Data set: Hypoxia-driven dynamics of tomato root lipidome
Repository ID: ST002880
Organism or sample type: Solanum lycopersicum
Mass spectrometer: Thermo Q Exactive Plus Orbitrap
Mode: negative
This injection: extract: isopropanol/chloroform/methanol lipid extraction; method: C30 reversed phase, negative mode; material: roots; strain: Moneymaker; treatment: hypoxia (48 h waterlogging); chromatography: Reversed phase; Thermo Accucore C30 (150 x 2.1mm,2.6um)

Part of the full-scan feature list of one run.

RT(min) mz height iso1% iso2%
16.24 112.998 6.6e4 - -
16.26 239.060 2.1e5 - -
16.26 165.040 1.7e5 - -
16.26 223.028 8.4e4 - -
16.26 313.079 8.0e4 - -
16.28 814.559 2.3e5 49 14
16.31 856.608 2.9e5 55 -
16.32 581.527 1.4e5 41 -
16.35 652.514 3.6e5 37 9
16.35 698.505 1.1e5 - -
16.35 649.514 6.8e4 34 -
16.35 858.614 5.2e4 - -
16.36 989.642 5.1e5 58 22
16.36 113.988 4.5e5 - -
16.36 813.575 1.7e5 - -
16.36 112.946 1.2e5 - -
16.38 193.931 5.3e4 - -
16.40 863.566 2.3e5 50 16
16.40 113.023 2.0e5 - -
16.49 112.998 8.8e4 - -
16.51 977.643 1.4e5 63 23
16.51 839.590 8.1e4 38 -
16.54 248.960 2.0e5 - -
16.54 261.914 1.1e5 - -
16.54 340.860 1.0e5 - -
16.54 705.512 6.6e4 - -
16.54 661.506 6.3e4 - -
16.57 146.922 3.1e5 - -
16.57 260.916 5.2e4 - -
16.59 183.897 7.8e4 - -
16.59 779.605 6.8e4 63 -
16.59 135.894 6.3e4 - -
16.59 331.829 6.2e4 - -
16.62 342.855 3.5e5 - -
16.62 341.857 2.7e5 - -
16.62 112.980 1.7e5 - -
16.62 158.968 1.0e5 - -
16.62 343.852 9.5e4 - -
16.62 127.039 9.3e4 - -
16.62 115.915 7.4e4 - -
16.64 258.901 6.0e5 - -
16.64 200.858 3.6e5 - -
16.64 332.827 1.2e5 - -
16.64 201.858 8.3e4 - -
16.64 228.906 7.5e4 - -
16.64 256.906 6.2e4 - -
16.67 113.023 2.0e5 - -
16.67 112.946 1.4e5 - -
16.70 814.606 1.7e5 39 16
16.70 128.927 9.9e4 - -
16.72 113.988 5.8e5 - -
16.72 749.534 4.6e5 45 12
16.72 226.978 3.4e5 - -
16.72 259.901 1.3e5 - -
16.72 112.998 6.7e4 - -
16.72 158.911 5.7e4 - -
16.75 112.945 1.7e5 - -
16.75 699.498 1.2e5 46 -
16.75 115.879 7.4e4 - -
16.75 704.524 6.4e4 45 -
16.78 112.981 1.8e5 - -
16.78 115.916 6.8e4 - -
16.81 738.509 6.9e4 36 -
16.83 146.922 2.5e5 - -
16.83 956.675 2.4e5 74 23
16.83 127.039 9.7e4 - -
16.86 113.023 1.7e5 - -
16.86 891.469 8.9e4 70 -
16.90 768.555 5.1e5 51 12
16.92 521.341 1.3e5 31 25
16.92 930.660 9.2e4 56 -
16.92 111.007 5.4e4 - -
16.95 643.179 2.8e5 47 18
16.95 113.023 2.3e5 - -
16.98 112.998 9.0e4 - -
16.98 775.551 7.5e4 52 -
17.01 113.925 5.8e5 - -
17.01 113.988 5.7e5 - -
17.01 597.189 2.8e5 43 12
17.01 112.988 1.9e5 - -
17.01 112.980 1.7e5 - -
17.01 173.925 1.6e5 - -
17.01 117.924 1.2e5 - -
17.01 158.981 8.5e4 - -
17.01 806.592 7.0e4 39 -
17.03 112.945 1.8e5 - -
17.03 846.633 7.4e4 56 -
17.03 158.909 7.0e4 - -
17.06 437.206 1.5e5 - -
17.06 158.892 7.9e4 - -
17.06 629.127 5.8e4 - -
17.09 844.608 4.8e5 58 19
17.09 889.581 5.1e4 - -
17.11 826.561 1.6e5 46 20
17.14 145.050 3.7e5 - -
17.14 738.551 7.2e4 44 -
17.14 784.541 5.9e4 40 -
17.14 670.563 5.1e4 68 -
17.17 598.542 2.6e5 35 -
17.17 666.530 1.8e5 - -
